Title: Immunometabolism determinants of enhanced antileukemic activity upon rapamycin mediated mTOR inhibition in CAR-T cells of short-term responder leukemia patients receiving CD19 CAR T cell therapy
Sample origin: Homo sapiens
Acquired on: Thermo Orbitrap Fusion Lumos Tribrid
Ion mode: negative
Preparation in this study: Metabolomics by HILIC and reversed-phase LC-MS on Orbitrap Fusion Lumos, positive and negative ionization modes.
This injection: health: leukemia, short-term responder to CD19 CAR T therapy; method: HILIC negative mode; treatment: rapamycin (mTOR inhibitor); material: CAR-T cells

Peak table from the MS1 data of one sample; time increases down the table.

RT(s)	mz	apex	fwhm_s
172	116.9334	1.4e5	12
173	288.9886	1.4e5	7
173	785.5346	4.5e4	24
173	775.5501	1.3e5	9
173	116.9237	6.6e4	22
173	739.5121	5.3e4	20
173	773.5347	4.4e4	9
173	288.9805	4.2e4	8
174	115.0149	6.6e4	7
175	201.9575	3.8e5	296
175	88.0129	5.9e4	35
175	758.5358	5.4e4	30
175	132.8679	4.4e5	29
175	761.5347	2.4e5	41
175	160.9374	2.1e5	63
175	136.8917	1.6e5	60
175	223.7983	1.4e5	22
175	135.8948	6.7e4	23
175	136.9670	5.9e4	24
175	247.8429	5.7e4	22
175	214.8327	4.9e4	18
175	273.0980	4.2e4	6
176	172.9579	2.1e5	188
176	195.0448	2.1e5	211
176	744.5276	1.8e5	112
176	245.8449	4.4e4	21
176	341.1793	4.3e4	57
176	473.2827	1.0e5	15
176	153.0899	5.7e4	43
178	140.9863	1.1e5	14
178	269.1760	4.2e4	5
179	136.8629	1.1e5	29
179	158.9331	5.7e4	17
179	165.0193	4.4e5	45
179	156.9909	8.8e4	208
180	116.9336	1.6e5	13
180	112.9895	1.4e5	24
181	747.5191	3.6e5	12
181	149.0608	1.3e5	10
182	237.0616	2.1e5	43
182	313.1294	1.1e5	9
182	88.0151	7.2e4	14
182	345.9999	6.2e4	38
182	114.9206	5.6e4	29
182	242.4977	5.2e4	31
182	769.5400	4.3e4	8
182	119.0652	4.2e4	13
182	197.0431	4.9e4	13
182	288.0290	4.7e4	13
183	461.3121	4.4e4	12
183	149.0456	3.6e5	43
183	121.0777	1.1e5	19
183	240.0361	6.3e4	34
183	116.0434	6.1e4	24
183	174.0560	5.4e4	94
184	166.0227	4.8e4	35
186	117.0193	2.2e5	72
186	285.9794	7.0e4	46
186	214.0302	4.8e4	28
186	212.0331	1.2e5	28
186	120.0714	8.7e4	15
186	97.0295	5.4e4	31
186	172.0404	5.0e4	73
188	85.0295	3.5e5	47
188	139.8970	1.9e5	8
188	229.1445	1.8e5	33
188	141.8947	1.1e5	2
188	112.9810	7.8e4	5
188	220.0463	6.7e4	30
188	247.1187	1.5e5	15
188	114.0278	9.6e4	36
189	222.0489	7.5e4	35
189	182.9978	4.2e4	24
189	112.9900	1.2e5	28
189	246.9841	4.2e4	21
190	71.0138	1.6e5	50
191	239.0528	4.3e4	23
192	112.9809	7.1e4	3
192	267.7479	6.5e4	19
192	169.8496	3.1e5	15
192	160.9374	1.9e5	38
193	224.7629	1.8e5	11
193	178.8442	1.8e5	12
193	176.0565	1.7e5	26
193	180.8130	1.6e5	19
193	202.8598	1.3e5	15
193	137.0244	1.2e5	33
193	307.8995	1.1e5	12
193	171.8477	1.0e5	13
193	375.0999	5.3e4	12
193	341.1072	5.0e4	21
193	93.0346	4.6e4	47
193	116.0354	3.0e5	29
193	222.7648	2.2e5	12
193	167.8515	2.1e5	15
193	176.8174	2.0e5	20
193	180.8422	2.0e5	12
193	186.1136	1.7e5	17
193	258.9646	1.4e5	15
193	256.9668	1.3e5	12
193	220.7668	1.1e5	12
193	200.8618	8.2e4	15
193	116.9237	6.6e4	5
193	255.9827	5.7e4	14
193	226.7611	5.3e4	9
194	178.8153	3.4e5	19
194	373.1021	4.7e4	15
195	112.9813	8.5e4	5
195	164.0369	7.4e4	6
195	257.9807	5.6e4	13
195	204.8579	4.1e4	14
196	355.0448	5.2e4	17
196	309.8974	1.1e5	15
197	269.7459	4.7e4	18
197	287.9697	7.0e4	12
198	114.9205	4.7e4	3
199	158.9466	7.7e4	15
200	137.0357	9.3e4	21
200	112.9812	6.9e4	3
200	158.9314	5.6e4	10
200	354.0523	2.3e5	19
201	112.9888	1.4e5	7
202	116.9335	1.6e5	6
203	287.9794	2.4e5	39
203	164.0465	1.1e5	5
204	216.0778	5.6e4	31
204	449.1503	5.8e4	10
204	208.9843	4.5e4	88
204	114.9205	4.4e4	8
205	421.2730	6.9e4	10
205	158.9313	5.7e4	5
205	337.3114	4.5e4	20
205	758.5357	4.5e4	12
205	200.0023	6.0e4	17
207	342.0913	1.9e5	44
207	116.9334	1.6e5	7
207	105.9549	7.6e4	93
207	172.0880	4.8e4	50
207	260.0314	4.7e4	11
207	299.1865	4.2e4	124
207	182.9550	1.0e5	87
208	221.8005	1.0e5	48
208	136.0485	9.8e4	57
208	228.0281	8.4e4	31
208	245.8450	4.5e4	61
208	305.9869	4.1e4	5
209	357.1022	6.8e4	41
209	255.0470	5.2e4	37
211	123.0362	4.4e4	58
211	131.0714	1.7e5	41
212	331.0083	5.3e4	54
212	222.0772	4.3e4	60
212	182.9978	4.2e4	10
212	202.9576	5.1e4	68
213	164.0369	1.1e5	10
213	257.1031	4.7e4	141
214	114.9206	4.8e4	8
214	327.1912	4.1e4	11
215	116.0100	2.1e5	181
215	97.0408	6.5e4	17
216	130.9312	2.2e5	16
216	112.9900	1.3e5	40
216	112.9913	1.1e5	12
216	132.9294	8.6e4	39
216	163.9415	7.9e4	13
216	158.9467	7.7e4	20
216	112.9931	5.0e4	13
217	278.1762	4.3e4	35
218	158.9467	7.8e4	27
218	88.0148	5.3e4	8
219	112.9896	1.5e5	27
219	91.0554	6.2e4	47
219	116.9335	1.5e5	5
221	116.9237	5.7e4	22
221	164.0368	1.2e5	5
222	303.9614	5.1e4	46
222	150.0560	4.8e4	33
222	182.0129	1.3e5	17
224	769.5382	4.9e4	19
224	767.5246	7.4e4	29
224	793.5394	5.9e4	45
225	136.8629	1.2e5	86
225	123.9021	4.9e5	66
225	116.9337	1.5e5	4
225	261.9422	5.0e4	43
226	151.0070	6.0e4	21
226	183.0044	5.5e4	234
226	94.9807	4.5e5	90
226	93.0620	1.9e5	52
227	768.5277	4.3e4	8
227	96.0091	4.2e4	15
228	147.9466	3.9e5	267
228	163.0401	3.6e5	55
228	715.4932	5.3e4	51
228	288.0093	1.5e5	10
228	164.0353	1.1e5	44
228	223.9991	5.4e4	44
228	260.0314	4.9e4	38
228	255.0875	4.7e4	95
229	163.0595	1.7e5	46
229	351.0762	2.9e5	34
229	125.8999	2.0e5	130
229	127.8974	7.9e4	65
229	458.2270	4.9e4	51
230	137.0949	4.3e5	44
230	249.0210	1.9e5	52
230	222.0021	1.7e5	52
230	123.9020	4.4e5	6
230	134.8653	2.9e5	95
230	180.9568	2.3e5	139
230	166.0476	1.0e5	40
230	225.7959	8.1e4	24
230	302.0783	7.8e4	41
230	246.9842	4.5e4	25
231	116.9337	1.4e5	7
231	158.9481	7.9e4	2
231	263.9685	6.2e4	44
231	212.8347	4.7e4	50
231	223.7983	1.4e5	46
232	114.9206	5.2e4	25
232	88.9881	4.5e4	50
233	103.9567	1.6e5	156
233	150.0278	1.0e5	66
233	214.8327	5.5e4	47
233	352.0796	5.5e4	34
234	116.9336	1.4e5	6
234	316.8902	6.3e4	60
236	249.0629	6.6e4	10
236	197.0819	4.1e4	18
236	149.9447	1.8e5	269
237	123.9020	4.3e5	213
237	474.9645	1.0e5	325
237	288.0292	4.4e4	5
237	741.5095	5.3e4	39
239	769.5392	4.6e4	17
239	112.9808	5.4e4	5
239	158.9314	5.0e4	5
240	112.9897	1.4e5	21
240	158.9465	6.6e4	17
240	88.0151	6.0e4	87
240	381.3740	4.2e4	51
241	114.9206	4.3e4	6
242	247.8430	4.9e4	61
242	288.0239	4.9e4	20
242	287.9794	2.4e5	13
243	130.0591	1.1e5	70
244	304.0383	4.3e4	27
244	745.5309	6.1e4	60
245	159.8869	4.1e4	18
245	116.9237	5.5e4	11
247	116.9337	1.1e5	8
247	762.5861	4.6e4	89
248	114.9206	4.4e4	7
249	758.5361	5.1e4	44
251	278.1847	4.2e4	90
251	158.9312	4.2e4	6
252	233.1031	7.9e4	30
254	116.9335	1.1e5	5
255	194.9059	1.1e5	58
255	300.9682	6.8e4	45
258	238.9129	1.6e5	56
258	288.0095	1.3e5	10
258	116.9334	1.1e5	4
258	172.0979	5.9e4	38
259	158.9462	6.8e4	18
259	222.9904	4.8e4	51
260	142.9249	6.0e4	54
260	288.0294	4.9e4	30
260	96.9601	4.5e4	88
260	237.9166	4.3e4	45
260	114.9204	4.1e4	11
260	449.1502	5.5e4	12
261	180.0383	1.2e5	70
261	761.5826	1.1e5	74
261	204.9424	1.1e5	52
261	298.0470	4.4e4	42
262	104.0100	8.3e4	77
263	198.9543	1.6e5	53
263	215.1288	1.2e5	54
263	336.8986	4.2e4	35
264	138.9876	2.0e5	61
264	135.9710	1.0e5	118
264	203.9460	5.4e4	36
264	122.9810	4.3e4	4
265	287.9794	2.2e5	20
265	140.9863	1.6e5	29
265	229.9696	8.3e4	79
266	161.9357	1.7e5	60
266	307.9471	5.6e4	52
267	162.9340	4.6e4	63
268	276.9318	5.4e4	43
269	351.2205	4.7e4	127
269	197.9580	4.4e4	50
269	114.9206	5.0e4	14
270	112.9896	1.5e5	38
270	105.0172	8.0e4	54
271	122.9800	5.7e4	13
273	122.0787	5.1e4	8
273	158.9312	4.8e4	7
273	104.0209	4.5e4	50
274	116.9336	1.1e5	8
274	80.9652	5.0e4	109
274	174.9642	4.7e4	50
274	258.9210	5.3e4	40
275	137.9912	5.0e4	62
275	270.2156	4.2e4	92
276	158.9464	6.5e4	17
277	217.0118	4.5e4	231
278	122.9797	6.0e4	16
279	86.0248	1.1e5	75
279	158.9482	6.7e4	6
279	133.0506	4.6e4	121
280	204.0870	1.6e5	41
282	287.9794	2.1e5	12
282	121.0315	1.0e5	69
282	114.9206	5.1e4	4
284	112.9894	1.6e5	16
284	288.0095	8.9e4	17
284	152.0434	4.9e4	95
284	247.8428	4.5e4	11
284	207.0615	4.3e4	33
284	116.9334	1.0e5	11
286	180.0421	5.3e4	55
286	140.9863	2.2e5	21
286	158.9467	6.5e4	22
287	114.9205	4.8e4	4
287	122.9807	4.2e4	4
289	140.9863	2.3e5	5
289	148.0404	7.3e4	83
290	158.9313	4.3e4	6
292	117.0557	3.1e5	43
293	182.9978	4.2e4	17
294	158.9479	5.9e4	6
294	112.9895	1.8e5	13
294	122.9797	7.3e4	11
294	136.0404	4.6e4	97
295	127.0513	5.5e4	24
295	288.0293	4.8e4	14
295	114.9204	4.3e4	5
296	116.9336	1.0e5	7
296	228.9734	4.7e4	125
298	288.0239	5.2e4	142
298	116.9245	5.4e4	8
300	112.9900	1.7e5	12
300	122.9802	7.2e4	16
300	181.0718	4.1e5	12
300	121.0507	2.5e5	12
300	118.9922	5.2e4	101
302	122.0787	6.5e4	6
303	287.9697	6.5e4	5
304	116.9336	8.7e4	6
304	112.0041	6.7e4	70
304	158.9468	5.2e4	46
305	112.9809	7.1e4	7
306	149.0244	6.1e4	125
307	288.0291	4.6e4	6
307	287.9794	2.6e5	16
307	339.3269	5.2e4	215
308	116.9339	9.0e4	6
311	774.5452	3.1e5	19
311	172.9914	5.5e4	32
311	214.1449	4.2e4	98
313	134.0611	1.1e5	36
313	112.9900	9.3e4	19
314	115.0401	4.3e5	33
315	140.9863	2.8e5	26
315	120.0569	1.6e5	33
315	147.0121	6.7e4	47
316	776.5602	2.9e5	20
316	772.5298	1.4e5	15
316	287.9697	6.3e4	4
317	751.5484	4.3e5	19
317	778.5752	1.8e5	19
319	87.0088	4.7e5	4
319	777.5642	1.6e5	13
320	122.0786	8.0e4	11
321	749.5330	2.8e5	26
322	116.9340	8.0e4	6
322	122.0882	1.7e5	36
322	122.0905	1.2e5	18
322	279.0390	1.2e5	12
322	112.9899	1.0e5	19
322	736.5297	7.5e4	15
322	306.0580	7.5e4	11
322	121.9918	6.0e4	87
322	281.0360	4.3e4	9
323	122.9791	7.1e4	29
324	246.9842	4.3e4	40
324	112.0517	4.7e5	16
325	115.0401	5.0e5	17
325	153.9816	1.1e5	31
325	124.9799	6.5e4	93
325	245.0779	4.3e4	12
325	95.0251	2.2e5	97
325	366.1537	1.3e5	12
325	303.0834	8.1e4	11
325	116.9339	7.0e4	3
325	260.1190	5.9e4	36
326	121.0778	3.1e5	57
326	287.9698	6.3e4	28
